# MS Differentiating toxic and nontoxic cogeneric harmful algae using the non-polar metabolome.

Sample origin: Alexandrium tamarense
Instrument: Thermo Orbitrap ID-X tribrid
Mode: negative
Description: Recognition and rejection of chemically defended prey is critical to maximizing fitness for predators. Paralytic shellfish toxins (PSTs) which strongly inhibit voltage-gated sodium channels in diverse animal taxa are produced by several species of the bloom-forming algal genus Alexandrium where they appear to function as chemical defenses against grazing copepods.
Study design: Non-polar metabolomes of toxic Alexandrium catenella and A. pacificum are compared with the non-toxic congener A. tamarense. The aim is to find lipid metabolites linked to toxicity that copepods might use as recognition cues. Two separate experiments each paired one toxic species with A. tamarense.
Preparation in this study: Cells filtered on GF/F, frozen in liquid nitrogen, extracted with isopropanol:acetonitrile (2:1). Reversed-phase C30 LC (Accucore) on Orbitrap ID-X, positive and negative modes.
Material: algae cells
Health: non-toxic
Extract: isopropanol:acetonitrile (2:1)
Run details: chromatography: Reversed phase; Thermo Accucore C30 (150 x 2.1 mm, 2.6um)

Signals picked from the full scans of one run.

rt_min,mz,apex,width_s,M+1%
2.82,924.584,2.2e5,2,-
2.82,947.577,2.0e5,4,-
2.82,835.467,1.7e5,3,-
2.82,523.474,1.2e5,3,-
2.83,855.595,6.4e5,3,46
2.83,847.522,4.7e5,3,41
2.83,831.526,3.8e5,7,-
2.83,869.611,3.7e5,4,82
2.83,850.548,3.7e5,3,57
2.83,541.412,3.3e5,3,-
2.83,915.599,2.8e5,2,-
2.83,881.575,2.7e5,5,64
2.83,805.525,2.4e5,2,-
2.83,695.391,1.8e5,7,-
2.83,871.523,1.7e5,3,78
2.83,683.474,1.6e5,4,-
2.83,830.542,1.5e5,2,-
2.84,1771.034,4.0e5,4,-
2.84,723.423,2.1e5,4,-
2.84,664.479,1.6e5,3,-
2.85,788.486,3.9e5,5,-
2.85,820.475,3.8e5,4,-
2.85,641.417,2.6e5,4,-
2.85,807.455,1.6e5,5,-
2.86,931.689,6.0e5,3,39
2.86,727.454,4.8e5,6,-
2.86,173.436,2.7e5,7,-
2.86,1916.125,2.7e5,4,-
2.86,1569.962,2.1e5,3,119
2.86,959.557,1.4e5,4,-
2.87,806.916,3.8e5,5,-
2.87,820.123,3.5e5,4,-
2.87,275.202,2.4e5,5,-
2.87,807.908,1.9e5,5,-
2.87,821.138,1.8e5,6,-
2.88,1962.131,6.5e5,4,140
2.88,1535.957,5.1e5,3,85
2.88,173.435,4.5e5,5,-
2.88,911.586,2.9e5,5,63
2.88,1571.935,2.4e5,3,-
2.88,683.494,1.5e5,6,-
2.88,203.497,1.5e5,5,-
2.88,727.418,1.2e5,7,-
2.88,201.071,1.2e5,5,-
2.88,913.474,1.2e5,6,-
2.88,1726.041,6.8e5,3,87
2.88,723.436,5.5e5,6,46
2.88,957.559,4.9e5,4,53
2.88,1917.125,3.1e5,3,90
2.88,767.459,2.6e5,4,71
2.88,724.501,2.5e5,6,-
2.88,459.327,1.5e5,7,-
2.88,910.496,1.3e5,5,-
2.89,993.536,6.6e5,6,62
2.89,590.446,4.3e5,4,-
2.89,841.474,3.6e5,4,-
2.89,728.458,2.7e5,6,-
2.89,489.254,2.3e5,4,-
2.89,673.407,2.3e5,3,-
2.89,762.517,2.2e5,6,-
2.89,1117.542,1.6e5,6,-
2.89,800.881,1.4e5,5,-
2.89,826.378,1.3e5,5,-
2.89,1850.294,1.2e5,8,-
2.90,911.499,7.0e5,4,49
2.90,443.248,6.6e5,5,-
2.90,839.564,5.6e5,4,56
2.90,663.365,4.1e5,4,34
2.90,1572.937,2.8e5,4,-
2.90,655.396,1.9e5,6,-
2.90,732.527,1.4e5,5,-
2.90,695.428,1.3e5,7,-
2.90,945.480,1.2e5,3,-
2.90,857.558,1.2e5,3,-
2.91,665.381,6.9e5,3,42
2.91,803.198,5.7e5,3,-
2.91,1071.552,5.4e5,7,61
2.91,679.396,4.5e5,3,60
2.91,739.479,3.9e5,4,68
2.91,682.490,3.4e5,4,-
2.91,925.463,2.7e5,6,-
2.91,868.486,2.7e5,7,-
2.91,825.480,2.6e5,3,-
2.91,805.196,2.5e5,3,37
2.91,862.596,2.1e5,11,-
2.91,527.397,2.0e5,3,-
2.91,623.370,1.8e5,2,-
2.91,777.480,1.8e5,3,-
2.91,682.527,1.7e5,3,-
2.91,748.498,1.6e5,6,-
2.91,733.490,1.4e5,2,-
2.92,1027.564,5.1e5,3,69
2.92,639.448,4.4e5,3,32
2.92,889.536,4.1e5,4,-
2.92,848.525,1.6e5,6,-
2.92,725.440,1.5e5,7,-
2.92,771.444,1.5e5,2,-
2.92,976.536,1.2e5,4,-
2.93,950.600,4.3e5,3,63
2.93,487.395,3.1e5,4,-
